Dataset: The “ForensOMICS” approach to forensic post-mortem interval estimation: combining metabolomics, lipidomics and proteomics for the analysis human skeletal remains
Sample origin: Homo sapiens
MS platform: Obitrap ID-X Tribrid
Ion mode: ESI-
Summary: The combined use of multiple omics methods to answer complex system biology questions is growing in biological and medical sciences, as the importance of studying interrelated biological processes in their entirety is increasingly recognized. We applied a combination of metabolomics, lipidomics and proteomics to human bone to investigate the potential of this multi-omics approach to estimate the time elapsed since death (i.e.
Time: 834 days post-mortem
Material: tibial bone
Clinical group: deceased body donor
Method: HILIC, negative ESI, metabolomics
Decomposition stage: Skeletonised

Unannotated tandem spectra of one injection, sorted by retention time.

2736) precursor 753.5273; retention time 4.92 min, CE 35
(168.1132 m/z, 10)
(186.1237 m/z, 8)
(488.4198 m/z, 40)
(490.4256 m/z, 5)
(506.4308 m/z, 35)
(507.4373 m/z, 9)
(508.4392 m/z, 9)
(536.4416 m/z, 12)
(717.5511 m/z, 100)
(719.5581 m/z, 35)

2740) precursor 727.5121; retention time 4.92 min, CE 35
(116.0719 m/z, 7)
(168.1145 m/z, 5)
(186.1250 m/z, 6)
(397.2468 m/z, 8)
(462.4083 m/z, 35)
(480.4189 m/z, 39)
(510.4301 m/z, 9)
(691.5409 m/z, 100)
(727.5178 m/z, 62)

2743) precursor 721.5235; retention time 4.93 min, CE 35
(101.0095 m/z, 1)
(248.1397 m/z, 2)
(337.6501 m/z, 2)
(513.4303 m/z, 6)
(531.4416 m/z, 12)
(545.8954 m/z, 2)
(561.4279 m/z, 2)
(578.4909 m/z, 2)
(717.9457 m/z, 2)
(721.5230 m/z, 100)

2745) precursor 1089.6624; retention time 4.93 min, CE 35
(554.2374 m/z, 5)
(582.4230 m/z, 5)
(697.3317 m/z, 5)
(711.4791 m/z, 4)
(876.5559 m/z, 6)
(1043.6550 m/z, 100)

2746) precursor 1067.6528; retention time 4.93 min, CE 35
(214.1183 m/z, 4)
(418.2086 m/z, 9)
(550.2650 m/z, 10)
(691.3422 m/z, 9)
(735.3726 m/z, 5)
(987.6484 m/z, 34)
(1031.6758 m/z, 100)
(1067.6547 m/z, 5)

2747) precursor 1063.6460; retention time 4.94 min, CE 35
(130.0614 m/z, 4)
(236.1026 m/z, 6)
(365.1606 m/z, 6)
(697.3333 m/z, 5)
(850.5455 m/z, 6)
(1017.6403 m/z, 100)

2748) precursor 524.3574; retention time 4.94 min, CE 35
(75.9447 m/z, 75)
(193.0525 m/z, 80)
(278.2179 m/z, 74)
(324.3673 m/z, 76)
(378.9784 m/z, 100)
(381.1439 m/z, 75)
(388.0978 m/z, 78)
(441.0810 m/z, 82)
(446.0763 m/z, 85)
(450.5377 m/z, 76)

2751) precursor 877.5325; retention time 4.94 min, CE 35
(100.9329 m/z, 68)
(115.9200 m/z, 35)
(158.9746 m/z, 100)
(415.9502 m/z, 6)
(443.3320 m/z, 5)
(507.4265 m/z, 5)
(509.0901 m/z, 6)
(515.1384 m/z, 6)
(755.7756 m/z, 5)
(784.1533 m/z, 6)

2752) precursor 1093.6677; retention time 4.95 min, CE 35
(172.1085 m/z, 6)
(215.0815 m/z, 5)
(418.2071 m/z, 13)
(550.2676 m/z, 7)
(691.3437 m/z, 7)
(943.4565 m/z, 5)
(983.6588 m/z, 5)
(1013.6653 m/z, 48)
(1057.6907 m/z, 100)
(1093.6658 m/z, 7)

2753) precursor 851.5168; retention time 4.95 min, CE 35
(100.9330 m/z, 40)
(115.9198 m/z, 32)
(158.9745 m/z, 100)
(159.9745 m/z, 31)
(228.1056 m/z, 20)
(576.4114 m/z, 25)
(596.3161 m/z, 24)
(659.7578 m/z, 24)
(677.4392 m/z, 23)
(697.2717 m/z, 22)

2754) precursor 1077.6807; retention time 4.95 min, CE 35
(222.8514 m/z, 4)
(277.1278 m/z, 5)
(322.6534 m/z, 5)
(418.2080 m/z, 10)
(550.2645 m/z, 5)
(679.3016 m/z, 4)
(691.3427 m/z, 10)
(906.5974 m/z, 4)
(987.6506 m/z, 34)
(1031.6747 m/z, 100)

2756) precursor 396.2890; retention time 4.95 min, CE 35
(116.0498 m/z, 37)
(396.2889 m/z, 100)

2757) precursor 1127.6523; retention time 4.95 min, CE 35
(134.0881 m/z, 16)
(137.0326 m/z, 17)
(171.1478 m/z, 15)
(178.0164 m/z, 18)
(191.0493 m/z, 17)
(260.1544 m/z, 19)
(318.3719 m/z, 20)
(352.7264 m/z, 21)
(576.6409 m/z, 24)
(1091.6744 m/z, 100)

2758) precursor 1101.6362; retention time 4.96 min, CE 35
(245.1562 m/z, 8)
(364.8013 m/z, 8)
(536.2498 m/z, 23)
(1021.6360 m/z, 32)
(1065.6604 m/z, 100)

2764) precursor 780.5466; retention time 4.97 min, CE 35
(148.0085 m/z, 22)
(207.2374 m/z, 23)
(221.8663 m/z, 28)
(321.9305 m/z, 26)
(329.1627 m/z, 26)
(513.8044 m/z, 32)
(717.5538 m/z, 54)
(737.4992 m/z, 27)
(773.5825 m/z, 29)
(780.5464 m/z, 100)

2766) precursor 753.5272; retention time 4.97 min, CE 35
(168.1133 m/z, 8)
(336.3273 m/z, 6)
(397.2429 m/z, 7)
(488.4202 m/z, 41)
(490.4286 m/z, 8)
(506.4308 m/z, 30)
(508.4357 m/z, 8)
(536.4390 m/z, 6)
(717.5513 m/z, 100)
(719.5563 m/z, 31)

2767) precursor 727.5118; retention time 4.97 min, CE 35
(112.9856 m/z, 7)
(116.0716 m/z, 10)
(171.1503 m/z, 6)
(186.1249 m/z, 5)
(379.3321 m/z, 6)
(428.0085 m/z, 6)
(462.4076 m/z, 33)
(480.4192 m/z, 40)
(691.5408 m/z, 100)
(727.5171 m/z, 66)

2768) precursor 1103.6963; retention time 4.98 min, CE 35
(172.1080 m/z, 5)
(418.2086 m/z, 7)
(480.6971 m/z, 5)
(550.2637 m/z, 10)
(556.5721 m/z, 5)
(691.3441 m/z, 10)
(1013.6642 m/z, 41)
(1057.6912 m/z, 100)
(1065.6639 m/z, 12)
(1067.6619 m/z, 11)

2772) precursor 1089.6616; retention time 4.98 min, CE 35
(554.2410 m/z, 4)
(711.4814 m/z, 6)
(1043.6555 m/z, 100)

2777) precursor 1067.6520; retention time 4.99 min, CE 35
(172.1079 m/z, 5)
(214.1186 m/z, 5)
(418.2079 m/z, 14)
(550.2645 m/z, 9)
(691.3451 m/z, 7)
(957.6384 m/z, 5)
(969.6376 m/z, 4)
(987.6500 m/z, 45)
(1031.6758 m/z, 100)
(1067.6534 m/z, 5)

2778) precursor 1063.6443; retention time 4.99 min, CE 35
(365.1595 m/z, 5)
(554.2393 m/z, 4)
(685.4675 m/z, 6)
(697.3326 m/z, 6)
(850.5423 m/z, 4)
(1017.6386 m/z, 100)

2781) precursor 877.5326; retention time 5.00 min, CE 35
(100.9329 m/z, 78)
(101.9331 m/z, 26)
(115.9199 m/z, 46)
(158.9745 m/z, 100)
(159.9745 m/z, 33)
(329.7941 m/z, 18)
(447.0490 m/z, 20)
(512.6932 m/z, 20)
(635.4946 m/z, 20)
(840.6136 m/z, 20)

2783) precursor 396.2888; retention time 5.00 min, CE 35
(116.0498 m/z, 43)
(191.9454 m/z, 5)
(396.2887 m/z, 100)

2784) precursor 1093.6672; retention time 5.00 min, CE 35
(203.0817 m/z, 5)
(215.0811 m/z, 5)
(418.2076 m/z, 8)
(432.2234 m/z, 5)
(550.2656 m/z, 10)
(691.3433 m/z, 6)
(995.6450 m/z, 4)
(1013.6653 m/z, 36)
(1057.6906 m/z, 100)

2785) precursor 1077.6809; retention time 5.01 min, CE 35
(164.0706 m/z, 6)
(246.0959 m/z, 5)
(329.7084 m/z, 5)
(389.8639 m/z, 6)
(527.4839 m/z, 6)
(590.6957 m/z, 5)
(626.2840 m/z, 5)
(692.3513 m/z, 6)
(988.6531 m/z, 32)
(1032.6772 m/z, 100)

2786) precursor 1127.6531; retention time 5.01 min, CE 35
(173.9644 m/z, 61)
(177.9618 m/z, 59)
(206.2006 m/z, 62)
(241.7996 m/z, 70)
(292.9452 m/z, 80)
(534.2512 m/z, 70)
(584.7275 m/z, 77)
(634.1193 m/z, 75)
(781.5211 m/z, 100)
(843.4819 m/z, 71)

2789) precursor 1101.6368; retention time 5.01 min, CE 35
(135.1406 m/z, 19)
(139.9756 m/z, 20)
(161.9027 m/z, 21)
(204.2164 m/z, 25)
(209.9651 m/z, 24)
(235.7298 m/z, 25)
(280.2805 m/z, 32)
(322.9232 m/z, 31)
(1034.7524 m/z, 33)
(1065.6603 m/z, 100)

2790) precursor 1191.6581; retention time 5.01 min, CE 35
(158.9744 m/z, 100)
(278.1429 m/z, 38)
(360.0533 m/z, 40)
(393.9791 m/z, 43)
(439.7452 m/z, 40)
(700.4238 m/z, 44)
(837.8540 m/z, 44)
(964.3049 m/z, 53)
(1028.0973 m/z, 41)
(1088.1244 m/z, 52)

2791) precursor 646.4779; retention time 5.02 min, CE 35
(78.0152 m/z, 14)
(78.9755 m/z, 13)
(275.2101 m/z, 16)
(383.1312 m/z, 22)
(415.9794 m/z, 19)
(600.4759 m/z, 27)
(646.4789 m/z, 100)

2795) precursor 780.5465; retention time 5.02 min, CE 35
(97.8649 m/z, 30)
(125.0684 m/z, 34)
(229.2513 m/z, 43)
(287.9942 m/z, 53)
(345.6751 m/z, 54)
(354.0854 m/z, 63)
(462.0700 m/z, 50)
(717.5536 m/z, 95)
(765.7326 m/z, 57)
(780.5464 m/z, 100)
